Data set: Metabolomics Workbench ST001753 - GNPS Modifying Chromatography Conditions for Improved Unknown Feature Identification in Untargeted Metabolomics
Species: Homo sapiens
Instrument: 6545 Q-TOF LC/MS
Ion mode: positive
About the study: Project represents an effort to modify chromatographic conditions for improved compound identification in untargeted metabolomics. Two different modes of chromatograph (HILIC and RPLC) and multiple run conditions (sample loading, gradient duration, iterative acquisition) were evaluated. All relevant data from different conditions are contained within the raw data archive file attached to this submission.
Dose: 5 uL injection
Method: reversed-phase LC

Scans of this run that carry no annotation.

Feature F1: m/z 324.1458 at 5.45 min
278.1760 30
265.9918 43
265.0874 22
264.9812 49
258.9662 20
251.0986 26
229.1039 35
227.9182 43
220.9968 65
207.9889 25
202.1041 45
194.1126 80
164.9875 56
159.0941 65
151.9930 31
87.0774 55
83.0592 100
70.0616 55

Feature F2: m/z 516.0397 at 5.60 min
509.2586 43
507.0390 52
492.2585 46
482.2861 40
473.2453 43
470.7694 37
456.9115 58
209.1257 56
199.0668 48
176.1204 53
160.0906 56
159.0937 97
130.0616 51
126.0941 41
98.0598 55
86.0961 62
86.0592 50
60.0444 100

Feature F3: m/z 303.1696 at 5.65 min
258.0462 75
253.0867 63
240.9827 33
213.9023 37
212.8241 32
209.8806 43
206.1185 94
201.0871 52
197.8118 33
180.9923 44
173.9923 48
169.0380 53
163.8771 47
162.8710 56
130.0631 85
99.9884 58
93.9729 100
85.0271 92

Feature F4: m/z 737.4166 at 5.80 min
737.4125 100
735.7832 53
734.9153 41
731.3552 33
719.4081 28
715.9619 31
710.9741 42
698.3640 31
682.3369 53
673.7164 30
642.3165 56
635.7987 26
594.2197 27
440.1703 43
411.1092 38
239.1016 66
136.0732 53
70.0657 63

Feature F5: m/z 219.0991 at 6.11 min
204.0421 87
186.9890 42
173.9610 50
172.9924 38
159.1188 66
147.0776 40
142.9004 27
140.8627 80
130.0645 80
129.0199 46
128.8728 100
117.0660 48
116.9310 36
95.0483 33
84.9571 56
84.0793 78
78.9826 26
57.0353 99

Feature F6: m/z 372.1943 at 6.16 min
355.1028 13
340.1268 24
329.1093 22
293.8018 17
283.1451 96
266.0902 14
250.1663 27
209.0207 14
183.1471 17
178.1203 15
177.0825 18
176.0810 100
175.0675 26
158.1151 17
102.1185 13
81.0678 15
73.0464 25
70.0637 17

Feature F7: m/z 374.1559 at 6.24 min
374.1550 75
356.8076 11
342.7912 13
332.9743 11
314.2255 13
312.8058 18
286.7618 24
280.9131 17
269.9349 14
269.0864 25
246.9342 22
201.0027 8
180.1021 20
176.0801 100
168.0677 26
153.1236 30
110.0690 24
79.0359 19

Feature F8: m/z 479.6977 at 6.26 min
479.6945 89
465.1876 82
447.1711 31
425.2604 41
421.8600 45
394.9646 35
355.0592 42
344.0963 50
318.0921 46
276.0814 42
267.1309 68
256.1644 33
254.1595 51
239.0922 30
190.0712 42
132.1020 100
123.0018 51
87.0981 34

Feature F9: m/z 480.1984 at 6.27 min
464.6884 57
444.2073 48
427.1916 43
413.1988 39
405.1591 54
405.1190 75
400.9542 52
394.9658 49
391.6582 39
374.2024 74
359.0784 100
306.1342 99
203.1265 71
155.0794 58
124.0745 33
120.0790 61
70.0636 43
58.9600 43

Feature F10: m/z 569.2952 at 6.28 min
569.2938 100
537.2575 16
509.1902 17
492.0287 15
488.0823 15
482.8421 6
418.7448 6
395.1619 23
375.1754 10
341.1291 14
333.1503 23
308.8156 12
273.9867 10
235.0918 24
184.0668 10
180.1390 14
138.0645 15
74.0577 17

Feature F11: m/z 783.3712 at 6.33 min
783.3651 100
778.3831 18
774.8444 35
772.2709 31
765.9280 29
754.9974 23
738.7993 20
726.3301 28
718.3500 23
701.6971 17
629.2470 28
593.2863 24
542.2640 21
501.1924 75
386.1689 29
286.2779 18
244.0953 27
158.0425 21

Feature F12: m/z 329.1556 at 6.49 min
311.2380 11
255.1166 42
252.8668 20
245.1129 19
217.0812 13
197.0767 26
164.9972 13
153.0010 18
139.0723 12
137.0578 29
129.0533 16
125.0917 21
123.0400 26
109.1027 15
98.9835 65
85.0273 100
80.0216 12
67.9344 22

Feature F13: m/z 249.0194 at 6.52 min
200.9394 38
198.9264 43
183.0732 28
174.8642 20
158.8676 81
156.8602 36
152.9045 17
141.0557 59
137.0935 57
135.9187 48
135.1128 17
128.8690 56
114.8772 100
95.0596 49
91.0557 60
83.0873 21
57.9336 34
55.0165 68

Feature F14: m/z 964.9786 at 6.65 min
964.9739 100
960.7115 16
946.5403 5
936.4458 4
900.6844 4
897.7052 4
893.1611 12
892.9377 14
892.6809 10
892.5404 3
891.6705 21
887.4358 4
873.7746 6
847.4304 13
846.3417 4
764.3852 4
580.2714 13
200.1370 5

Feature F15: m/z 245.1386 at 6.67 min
227.0706 21
201.0829 20
199.0894 36
189.8631 44
185.8618 26
180.8689 34
175.1140 30
171.8562 33
170.8649 100
168.8709 84
157.0979 19
154.8710 32
127.8727 14
84.9597 40
84.9358 37
71.0480 45
55.9345 24
51.9409 39

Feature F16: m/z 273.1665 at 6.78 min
273.1650 100
227.1173 6
210.8616 6
205.0429 5
195.1136 7
187.0309 6
182.8806 7
169.8660 13
168.8652 19
165.8723 21
164.8721 34
147.0244 9
126.9475 14
113.9384 12
84.9356 4
82.9435 12
75.0432 5
51.9403 8

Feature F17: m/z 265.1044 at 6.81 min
265.1040 100
246.8139 23
219.1001 27
202.9158 36
201.1014 20
180.0526 26
173.0983 40
161.0711 19
140.8620 26
121.0645 23
117.0680 10
107.9338 14
97.9925 43
89.0574 37
84.9532 11
71.0477 12
59.9312 41
43.0176 30

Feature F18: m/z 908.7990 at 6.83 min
908.8020 100
902.2239 7
890.5381 6
887.7142 22
881.5865 14
871.0820 5
863.6072 6
835.3222 8
833.0047 4
821.4070 13
814.6907 4
813.7959 9
808.8495 6
808.6040 5
736.2793 4
676.0633 5
577.2786 4
324.6761 15

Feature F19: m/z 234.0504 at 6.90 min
202.8879 61
186.1850 19
160.8789 24
158.9330 37
156.9178 46
156.8588 22
145.8584 64
144.8647 15
138.0639 26
131.0651 14
130.0668 100
113.9104 14
93.0658 24
87.9671 46
85.9591 20
84.9572 48
67.9340 24
55.9346 29

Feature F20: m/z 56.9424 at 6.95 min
57.0542 2
56.9649 8
56.9425 31
56.9346 5
56.0498 11
55.9349 100

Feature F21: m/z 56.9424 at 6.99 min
56.9422 100
41.0266 10

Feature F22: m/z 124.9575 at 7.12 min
110.0367 29
106.9540 41
104.9602 36
98.9622 16
93.0568 14
83.9390 9
83.0483 33
81.9358 11
80.9503 7
79.0526 21
78.9845 12
77.0400 5
68.9823 100
68.9603 11
57.9364 19
53.0375 19
51.9400 9
43.0183 45

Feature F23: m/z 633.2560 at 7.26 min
633.2598 100
630.4514 16
629.3141 33
628.0094 28
615.2462 11
615.1772 13
605.7899 23
560.7752 13
499.2150 11
453.1755 29
446.9382 14
321.1934 18
315.1374 21
300.1423 12
299.1314 18
299.0862 18
227.1037 19
159.0901 22

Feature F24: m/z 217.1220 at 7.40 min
184.8630 56
167.8581 100
166.0631 26
160.0855 26
151.8652 62
147.0408 60
139.8613 54
129.0691 58
126.9121 46
123.0791 28
109.9598 89
109.1006 34
87.0454 29
85.9635 30
84.9366 60
67.9348 56
55.9342 46
51.9412 35

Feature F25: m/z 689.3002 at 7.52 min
689.3037 81
685.0779 44
671.3414 49
607.3633 34
604.8685 34
592.8717 36
589.7626 31
588.3110 48
568.7702 69
557.8854 38
504.7600 31
465.1160 34
386.1313 55
371.7072 59
263.1394 100
241.0840 57
155.0787 53
86.0950 44

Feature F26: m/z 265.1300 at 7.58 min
230.9648 100
205.0832 70
193.0525 98
192.9937 56
191.0892 49
187.1078 42
185.0536 46
155.0844 79
135.0439 63
131.0818 75
127.9869 43
121.0624 73
119.0868 43
116.0727 71
98.9739 93
95.0487 76
88.9770 53
86.0315 88

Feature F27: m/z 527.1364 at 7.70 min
495.0686 10
490.9422 5
481.7218 14
480.1740 11
463.1295 4
458.3362 4
448.0201 17
447.1968 14
432.9022 7
409.8896 4
372.9894 11
291.0321 100
278.9297 14
245.0239 8
229.1565 6
202.0390 6
115.9569 4
101.0607 15

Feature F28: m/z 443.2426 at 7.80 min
425.8263 32
403.0777 46
387.1379 38
369.8006 42
352.7751 35
340.0307 58
337.8091 35
318.8127 42
298.8640 36
280.8044 39
234.9656 36
225.0857 43
206.0792 58
205.1568 38
203.1435 55
139.1122 46
116.0677 46
86.0951 100

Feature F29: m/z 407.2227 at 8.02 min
389.1885 71
376.8200 47
365.9974 66
341.1566 39
318.0908 36
316.1512 70
277.1421 39
267.1724 56
238.8070 60
237.0732 100
209.1252 40
206.0869 98
201.1264 57
177.0675 71
121.0661 53
95.0471 96
93.0688 50
45.0454 74

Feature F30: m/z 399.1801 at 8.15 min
399.1775 11
382.0628 18
381.0645 100
335.0767 9
309.8221 8
291.1715 9
287.0134 13
241.0575 13
238.8182 17
196.8651 9
180.8672 17
179.1032 13
137.0215 12
130.0663 9
89.0584 10
81.0334 8
69.0311 7
56.0579 13

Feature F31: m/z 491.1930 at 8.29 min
491.1879 14
455.7250 5
441.7915 5
316.1628 4
315.1757 100
314.1745 40
277.2183 5
231.0894 4
230.0887 49
229.0840 20
214.9149 5
113.0784 13
112.0742 18
97.0638 5
86.0959 8

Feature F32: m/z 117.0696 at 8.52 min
115.0543 6
88.9322 31
84.9378 13
72.9374 100
71.9298 99
67.9353 7
55.9347 11

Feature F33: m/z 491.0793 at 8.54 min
446.0807 15
445.0700 100
444.9973 10
441.8043 9
430.0843 14
420.8340 11
420.2436 18
409.1088 9
408.1169 9
388.2042 11
370.8019 10
361.9488 12
279.1078 12
253.1941 44
230.0855 20
209.9216 12
195.0657 14
61.0074 16

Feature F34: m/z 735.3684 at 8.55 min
735.3665 100
720.3150 5
694.8825 6
689.7425 5
682.6556 8
659.2714 10
650.1431 5
649.5753 5
643.8865 10
626.8220 5
621.1186 5
620.3105 22
556.1131 6
442.2158 17
387.1955 10
369.8287 11
273.0729 5
90.9768 5

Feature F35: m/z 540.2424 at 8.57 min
476.1183 28
469.3278 26
466.7525 27
460.2077 26
459.5004 23
457.9074 32
404.1761 26
392.1729 44
347.1815 100
283.1665 73
196.9489 37
191.9277 39
148.9978 42
147.0777 50
113.0218 45
97.0621 20
95.0869 30
46.0649 42

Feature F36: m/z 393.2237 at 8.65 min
393.2238 100
375.0616 9
331.8080 7
312.1643 8
307.1094 7
295.0955 19
289.1094 8
236.0413 6
218.0387 8
199.1049 9
170.0477 8
160.0749 9
158.0896 7
143.0937 8
95.0505 7
83.0827 11
69.0714 7
67.0542 6

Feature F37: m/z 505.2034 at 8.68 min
505.1964 75
488.1188 20
487.1552 36
463.9959 20
461.0963 18
443.2237 24
441.8021 45
425.1549 21
423.0937 86
369.0166 55
343.1425 26
329.9603 20
329.1716 79
264.0866 24
211.8717 27
193.9191 100
192.9241 37
154.9920 37

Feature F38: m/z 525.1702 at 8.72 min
507.1091 5
465.0936 15
421.1082 4
377.1077 4
287.2006 6
286.0671 5
285.0701 100
281.1273 4
243.0577 5
241.0844 6
227.0761 11
189.0108 6
181.0832 4
137.0045 7

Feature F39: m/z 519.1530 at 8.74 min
491.0490 45
478.3156 47
435.2444 61
381.9618 43
376.9187 50
343.1277 58
331.7938 71
325.2085 47
324.0909 56
308.2290 67
291.0294 50
281.0509 100
280.0550 85
235.0645 88
223.0605 52
197.1140 45
148.0622 45
147.0649 80

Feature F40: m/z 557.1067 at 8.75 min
526.0123 36
521.0696 24
516.1113 32
508.0941 39
475.9306 26
474.8885 43
425.2373 48
401.1561 39
381.1049 26
362.2585 23
335.1743 26
276.0687 25
275.0573 25
274.0163 46
235.1643 55
230.0882 27
107.0838 100
60.0799 60

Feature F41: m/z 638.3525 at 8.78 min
638.3539 100
621.1969 24
620.2507 30
620.2226 24
620.0791 17
579.0317 18
539.0292 24
510.0867 23
462.3166 36
443.0963 46
434.0003 42
418.1070 28
409.0569 30
367.0176 20
326.1168 29
194.2327 24
167.0840 35
141.0195 51

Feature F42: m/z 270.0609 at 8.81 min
270.0596 53
255.1093 33
255.0361 87
252.0524 100
210.1870 29
205.2074 10
204.0498 31
194.9752 28
192.1344 17
184.8825 9
183.0806 9
162.8739 23
100.1097 24
94.0740 25
85.0970 13
85.0615 28
81.0691 15
55.0540 23

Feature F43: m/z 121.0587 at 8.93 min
94.0325 100
93.0624 11
91.0468 20
79.0469 5
77.0318 42
67.0228 32
65.0313 4
43.0244 7

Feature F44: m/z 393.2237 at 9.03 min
393.2249 100
376.2638 16
375.1726 16
361.1075 15
357.1934 30
344.2214 30
315.1583 13
313.1956 16
305.1093 14
299.1907 14
251.1540 32
237.0483 37
227.0519 16
207.0960 20
121.1011 35
95.0811 13
90.9741 23
70.0366 12

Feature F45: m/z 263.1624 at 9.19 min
215.2234 15
201.8646 34
192.0795 42
187.0748 26
185.1302 42
172.8597 71
165.1191 17
163.1093 27
157.8740 35
147.0768 23
145.0599 17
120.9717 13
111.8676 14
99.0807 100
97.0635 14
72.9364 25
64.9773 25
57.0712 43

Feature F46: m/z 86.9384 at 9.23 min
70.9412 100
69.9333 68
58.9335 73
55.9347 51
53.9390 75
45.0344 40
40.9703 66

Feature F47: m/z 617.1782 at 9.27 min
617.1766 100
598.2126 5
585.0186 6
571.6955 4
534.7302 6
457.8257 8
447.3257 5
358.7937 6
319.1294 7
316.1398 8
301.1501 4
299.1450 20
285.0639 5
267.1094 8
266.0249 7
226.1420 4
169.1012 7
121.0544 4

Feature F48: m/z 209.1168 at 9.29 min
191.1060 81
176.9067 38
149.0375 37
147.9268 68
136.0682 50
135.1160 100
111.0793 40
111.0417 42
107.0474 77
93.0689 57
77.0380 80
57.0710 86
57.0337 37
55.0546 99
55.0188 51
45.0354 85
43.0551 63
43.0172 35

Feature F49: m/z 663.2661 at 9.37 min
663.2684 100
645.2581 21
645.2078 18
645.1462 28
631.2397 53
630.9612 19
627.1993 23
613.2454 29
599.9584 20
591.2376 24
585.2579 15
563.2439 25
548.9769 15
545.9241 16
528.2152 18
469.2629 18
413.3427 26
255.1184 46

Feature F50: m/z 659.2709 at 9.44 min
642.1698 36
627.0854 31
624.3347 23
581.2318 100
553.1407 37
511.2161 27
482.1556 31
466.3088 33
462.1976 64
449.1945 27
441.2650 32
430.6772 28
385.8737 41
299.1508 57
295.0963 41
253.0938 59
253.0736 39
64.9788 43

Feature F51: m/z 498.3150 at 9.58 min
498.3158 100
480.2977 16
463.2713 14
462.2654 62
406.7263 12
349.9483 13
337.2527 43
319.2391 11
209.1514 22
202.1073 11
201.1637 14
184.0716 79
162.1066 14
139.0333 11
126.0201 14
104.1065 94
86.0949 14
81.0671 14

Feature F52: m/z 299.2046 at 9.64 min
281.1841 81
263.1957 89
255.1469 67
253.1933 64
239.1401 64
229.1217 79
222.1243 98
221.0959 75
197.1046 92
185.1339 74
177.0859 71
165.0878 83
147.0659 67
145.0999 67
137.1354 100
135.1167 63
119.0863 94
109.9776 93

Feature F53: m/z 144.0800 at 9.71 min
144.0812 13
111.9391 8
102.9341 8
99.9677 4
98.9611 100
87.9236 8
86.9487 6
85.9428 4
83.9283 24
71.9283 10
69.9326 5
68.9424 7
67.9351 18
58.9429 65
57.9353 26
55.9346 61
51.9406 16
43.0545 9

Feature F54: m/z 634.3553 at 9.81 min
616.2469 62
599.2154 24
588.1945 49
564.9607 20
558.2768 27
496.3415 23
463.2635 31
458.2770 98
457.2796 20
412.2372 24
298.2760 22
281.2434 100
203.0733 24
200.0194 49
184.0720 26
134.1019 21
123.0812 52
98.0592 30

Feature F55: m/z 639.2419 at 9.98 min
622.2288 35
621.2250 100
613.3138 12
595.8655 13
585.3165 10
580.6998 18
561.0596 19
515.2283 11
514.7819 13
464.2421 11
459.2096 29
427.3031 15
401.1300 18
379.0506 16
355.1134 11
353.2813 11
319.1087 20
184.0697 28

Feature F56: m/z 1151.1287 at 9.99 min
1151.1438 50
1149.5526 28
1148.9519 27
1148.7700 33
1145.2885 25
1142.3723 29
1137.2909 25
1125.2172 25
1123.5225 27
1106.8877 26
1101.7347 25
1098.9457 25
1091.8000 25
1043.2782 26
930.9839 25
416.2099 100
289.1588 36
288.1552 52

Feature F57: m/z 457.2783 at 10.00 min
457.2839 17
439.2457 6
400.2526 4
384.0153 7
368.1940 5
363.2475 7
319.2162 4
312.1727 7
289.0283 5
282.2441 9
281.2447 100
273.1788 8
199.0206 8
100.0758 6
98.0690 10
97.0987 8
88.0464 6
83.0840 11

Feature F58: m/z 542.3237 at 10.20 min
542.3226 100
524.3058 25
498.3678 14
478.2197 14
477.7582 18
453.3316 30
411.8013 14
384.3109 18
367.2872 22
282.2726 29
281.9942 21
255.1605 23
219.2081 17
184.0709 50
141.0147 16
136.0738 13
104.1056 48
60.0813 13

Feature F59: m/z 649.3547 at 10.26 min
649.3530 100
617.7034 9
617.2242 18
617.1707 11
607.9769 10
603.2125 11
586.0737 10
558.3260 11
521.9756 8
474.3340 19
473.3233 32
455.3063 7
453.2813 12
428.1419 20
425.1152 9
358.2293 16
197.1494 19
176.0676 10

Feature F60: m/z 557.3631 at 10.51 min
495.2257 32
494.2988 56
486.3374 74
433.2642 31
431.2139 34
409.2515 43
364.2253 45
330.2396 44
325.2111 39
301.1144 38
299.2682 34
267.1678 40
211.1082 33
184.0642 39
155.0475 64
142.9403 100
98.9806 36
42.0357 37
